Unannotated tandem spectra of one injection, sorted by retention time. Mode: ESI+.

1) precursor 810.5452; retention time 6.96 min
vs, > 50 %: 184.073 | s, 15–50 %: 807.995 | m, 4–15 %: 86.098 / 125.000 / 184.963 / 524.369 | w, ≤ 4 %: 185.071 / 526.330

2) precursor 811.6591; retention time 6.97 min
vs, > 50 %: 184.073 | s, 15–50 %: 185.076 / 808.996 | m, 4–15 %: 125.000 | w, ≤ 4 %: 86.098 / 524.368 / 525.372

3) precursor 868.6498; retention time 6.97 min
vs, > 50 %: 810.598 | m, 4–15 %: 184.073 / 868.651

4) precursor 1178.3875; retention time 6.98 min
vs, > 50 %: 760.581 / 786.597 / 810.595 | s, 15–50 %: 787.599 | m, 4–15 %: 184.073 / 761.590 / 782.566 / 783.566 / 784.581 / 788.595 / 808.577 / 809.583 / 811.611 / 1178.377 | w, ≤ 4 %: 748.589 / 758.574 / 759.573 / 783.617

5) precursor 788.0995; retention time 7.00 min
vs, > 50 %: 184.073 | s, 15–50 %: 185.077 | m, 4–15 %: 125.000 / 785.065 | w, ≤ 4 %: 186.078

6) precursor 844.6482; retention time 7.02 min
vs, > 50 %: 786.597 | m, 4–15 %: 184.073 / 844.651

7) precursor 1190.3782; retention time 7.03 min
vs, > 50 %: 786.595 / 808.577 | s, 15–50 %: 1190.377 | m, 4–15 %: 184.073 / 749.504 / 774.600 / 787.601 / 809.586 / 810.593 | w, ≤ 4 %: 811.594

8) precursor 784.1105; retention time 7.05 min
vs, > 50 %: 184.073 | m, 4–15 %: 185.076

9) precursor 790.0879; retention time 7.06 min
vs, > 50 %: 184.073 | s, 15–50 %: 185.076 / 186.077 | m, 4–15 %: 775.598 / 786.593 / 787.603 | w, ≤ 4 %: 125.000 / 187.080 / 605.550 / 774.599 / 776.596

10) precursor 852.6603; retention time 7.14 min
vs, > 50 %: 794.602 | s, 15–50 %: 852.651 | m, 4–15 %: 184.073

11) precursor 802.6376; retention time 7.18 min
vs, > 50 %: 744.588 / 802.631 | s, 15–50 %: 184.073

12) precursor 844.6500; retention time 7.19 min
vs, > 50 %: 786.598 | s, 15–50 %: 844.646 | m, 4–15 %: 184.074

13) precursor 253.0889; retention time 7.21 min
vs, > 50 %: 116.968 / 195.036 | s, 15–50 %: 59.063 | m, 4–15 %: 134.978 / 253.089

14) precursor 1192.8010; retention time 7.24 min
vs, > 50 %: 1192.797 | s, 15–50 %: 259.169 | m, 4–15 %: 1007.590 / 1063.646 / 1119.713 / 1175.774 | w, ≤ 4 %: 534.524 / 535.528 / 552.537 / 786.591 / 812.613 / 841.524 / 897.584 / 899.597 / 951.521 / 989.583 / 1045.630 / 1101.684

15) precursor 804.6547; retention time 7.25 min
vs, > 50 %: 746.604 | m, 4–15 %: 184.073 / 804.653

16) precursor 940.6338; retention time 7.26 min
vs, > 50 %: 746.601 | s, 15–50 %: 940.628 | m, 4–15 %: 184.073

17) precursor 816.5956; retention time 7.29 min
vs, > 50 %: 758.567 / 816.594 | s, 15–50 %: 757.509 | m, 4–15 %: 184.073 | w, ≤ 4 %: 633.520

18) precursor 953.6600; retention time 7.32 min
vs, > 50 %: 759.634 | s, 15–50 %: 953.660 | m, 4–15 %: 184.073

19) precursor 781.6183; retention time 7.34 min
vs, > 50 %: 781.611 | s, 15–50 %: 722.544 | m, 4–15 %: 598.548 / 640.570 | w, ≤ 4 %: 184.074 / 363.282 / 388.298 / 389.294 / 579.530 / 612.527 / 612.551 / 639.560 / 723.575 / 779.082

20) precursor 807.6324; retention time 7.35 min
vs, > 50 %: 807.627 | s, 15–50 %: 748.557 | m, 4–15 %: 184.074 / 624.566 | w, ≤ 4 %: 185.077 / 579.530 / 720.550 / 749.610

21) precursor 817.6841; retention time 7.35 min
vs, > 50 %: 759.632 / 817.674 | s, 15–50 %: 184.073 | m, 4–15 %: 759.561

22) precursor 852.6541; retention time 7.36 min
vs, > 50 %: 794.603 | s, 15–50 %: 852.647 | m, 4–15 %: 184.073

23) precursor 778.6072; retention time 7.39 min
vs, > 50 %: 387.289 / 637.553 | s, 15–50 %: 361.274 / 392.292 | m, 4–15 %: 307.300 / 418.308 / 510.295 / 579.533 / 720.574 / 760.563 | w, ≤ 4 %: 389.305

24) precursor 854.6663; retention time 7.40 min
vs, > 50 %: 796.618 | s, 15–50 %: 854.666 | m, 4–15 %: 184.074

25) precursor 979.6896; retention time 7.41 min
vs, > 50 %: 785.647 | s, 15–50 %: 979.678 | m, 4–15 %: 184.073

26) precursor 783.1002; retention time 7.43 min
vs, > 50 %: 184.073 | s, 15–50 %: 762.596 | m, 4–15 %: 185.077 / 641.564 / 760.574 / 760.601 / 763.588 / 764.620 / 764.652 | w, ≤ 4 %: 236.239 / 264.267 / 337.274 / 602.582 / 723.546 / 759.584 / 759.634 / 760.627 / 765.625

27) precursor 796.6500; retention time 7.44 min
vs, > 50 %: 184.073 | s, 15–50 %: 655.564 | m, 4–15 %: 794.061

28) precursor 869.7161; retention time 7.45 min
vs, > 50 %: 811.664 | s, 15–50 %: 184.074 | m, 4–15 %: 869.713

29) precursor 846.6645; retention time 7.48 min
vs, > 50 %: 788.610 | s, 15–50 %: 846.660 | m, 4–15 %: 184.074

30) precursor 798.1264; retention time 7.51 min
vs, > 50 %: 184.073 | s, 15–50 %: 788.613 / 789.619 | m, 4–15 %: 185.077 / 624.566 / 656.571 / 748.556 / 762.590 / 784.579 / 785.647 / 790.614 | w, ≤ 4 %: 125.002 / 751.525 / 790.645

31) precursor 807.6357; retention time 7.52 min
vs, > 50 %: 807.628 | s, 15–50 %: 748.555 | m, 4–15 %: 624.563 | w, ≤ 4 %: 184.073 / 805.037

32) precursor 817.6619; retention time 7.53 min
vs, > 50 %: 759.570 | s, 15–50 %: 184.073 | m, 4–15 %: 185.076 / 758.575

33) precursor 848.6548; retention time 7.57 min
vs, > 50 %: 848.651 | s, 15–50 %: 184.074 / 790.621 | m, 4–15 %: 789.613

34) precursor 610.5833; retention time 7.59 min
vs, > 50 %: 311.258 / 339.289 / 575.501 | s, 15–50 %: 355.070 | m, 4–15 %: 59.063 / 221.083 / 266.998 / 281.049 / 313.273 / 337.270 / 400.984 / 415.034 / 593.513

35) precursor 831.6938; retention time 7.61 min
vs, > 50 %: 773.647 / 831.691 | s, 15–50 %: 184.074

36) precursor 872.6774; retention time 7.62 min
vs, > 50 %: 814.629 | s, 15–50 %: 872.672 | m, 4–15 %: 184.074

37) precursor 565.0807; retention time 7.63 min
vs, > 50 %: 371.053 | s, 15–50 %: 195.035 | m, 4–15 %: 310.997 / 329.006 / 565.082

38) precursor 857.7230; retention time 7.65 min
vs, > 50 %: 799.661 | s, 15–50 %: 184.073 | w, ≤ 4 %: 195.036

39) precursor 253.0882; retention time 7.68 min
vs, > 50 %: 116.968 / 195.036 | s, 15–50 %: 59.063 | m, 4–15 %: 134.978 / 253.089

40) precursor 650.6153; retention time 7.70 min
vs, > 50 %: 650.615 | m, 4–15 %: 59.063 | w, ≤ 4 %: 262.257 / 456.345 / 574.552 / 592.454 / 592.571 / 615.477 / 632.603 / 632.646 / 633.527

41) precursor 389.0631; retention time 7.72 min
vs, > 50 %: 195.036 | s, 15–50 %: 116.968 / 371.055 | m, 4–15 %: 134.978 / 389.065

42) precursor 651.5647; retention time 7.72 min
vs, > 50 %: 651.562 | s, 15–50 %: 59.064 | m, 4–15 %: 534.521 | w, ≤ 4 %: 59.087

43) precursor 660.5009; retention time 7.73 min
vs, > 50 %: 339.288 / 483.385 | s, 15–50 %: 625.466 / 625.511 / 643.524 | m, 4–15 %: 117.037 / 203.180 / 269.225 / 285.170 / 287.237 / 337.281 / 361.269 / 643.439 / 643.477 / 660.497 | w, ≤ 4 %: 199.117

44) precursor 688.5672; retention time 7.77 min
vs, > 50 %: 341.305 / 495.406 / 688.564 | s, 15–50 %: 229.142 / 481.390 / 509.432 / 511.415 | m, 4–15 %: 451.369 / 465.396 / 497.365 / 509.406 / 523.422 / 533.418 / 537.470 / 653.550 | w, ≤ 4 %: 465.412 / 467.381 / 511.381

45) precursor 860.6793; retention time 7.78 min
vs, > 50 %: 802.626 | m, 4–15 %: 184.074

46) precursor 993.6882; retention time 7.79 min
vs, > 50 %: 799.665 | s, 15–50 %: 993.685 | m, 4–15 %: 184.073 / 933.628

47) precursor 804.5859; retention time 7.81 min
vs, > 50 %: 804.583 | s, 15–50 %: 385.272 / 746.600 | m, 4–15 %: 184.072 / 420.324 / 663.566 | w, ≤ 4 %: 185.073 / 335.326 / 508.283 / 621.479 / 745.472 / 761.618 / 773.635 / 787.663 / 794.617 / 795.612 / 799.671

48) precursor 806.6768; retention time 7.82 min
vs, > 50 %: 748.615 | s, 15–50 %: 184.072 | m, 4–15 %: 665.580 | w, ≤ 4 %: 777.100

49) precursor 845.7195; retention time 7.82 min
vs, > 50 %: 787.663 | s, 15–50 %: 184.074 | m, 4–15 %: 845.716

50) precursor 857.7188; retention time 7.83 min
vs, > 50 %: 799.664 | s, 15–50 %: 184.073 | m, 4–15 %: 857.714

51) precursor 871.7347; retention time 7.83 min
vs, > 50 %: 813.680 | s, 15–50 %: 184.073 | m, 4–15 %: 871.734

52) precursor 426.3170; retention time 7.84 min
vs, > 50 %: 426.321 | s, 15–50 %: 264.266 / 417.314 | m, 4–15 %: 162.949 / 222.020 / 240.029 | w, ≤ 4 %: 86.098 / 118.922 / 136.933 / 180.948 / 184.073 / 285.195 / 294.198 / 307.214 / 396.782 / 404.319 / 409.338

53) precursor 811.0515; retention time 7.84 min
vs, > 50 %: 627.586 / 751.577 | s, 15–50 %: 184.074 / 750.582 | m, 4–15 %: 626.580 / 750.552 | w, ≤ 4 %: 752.587

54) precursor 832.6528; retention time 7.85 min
vs, > 50 %: 774.636 / 832.662 | s, 15–50 %: 184.073

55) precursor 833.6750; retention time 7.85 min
vs, > 50 %: 775.640 | m, 4–15 %: 184.075 / 650.585 / 774.579 / 774.638 | w, ≤ 4 %: 671.638 / 692.600

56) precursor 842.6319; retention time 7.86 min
vs, > 50 %: 784.579 | s, 15–50 %: 184.072 | m, 4–15 %: 652.606 / 776.593 | w, ≤ 4 %: 835.670

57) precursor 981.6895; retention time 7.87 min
vs, > 50 %: 787.667 | s, 15–50 %: 981.693 | m, 4–15 %: 184.074

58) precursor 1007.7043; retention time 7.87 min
vs, > 50 %: 813.682 | s, 15–50 %: 1007.710 | m, 4–15 %: 184.074

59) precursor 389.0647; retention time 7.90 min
vs, > 50 %: 195.036 | s, 15–50 %: 116.968 / 371.053 | m, 4–15 %: 389.067 | w, ≤ 4 %: 134.979

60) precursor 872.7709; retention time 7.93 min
vs, > 50 %: 814.682 | s, 15–50 %: 184.073 | m, 4–15 %: 813.678

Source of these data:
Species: Homo sapiens
Material: fasted plasma
Clinical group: healthy control
Method: positive mode QTOF
Dataset: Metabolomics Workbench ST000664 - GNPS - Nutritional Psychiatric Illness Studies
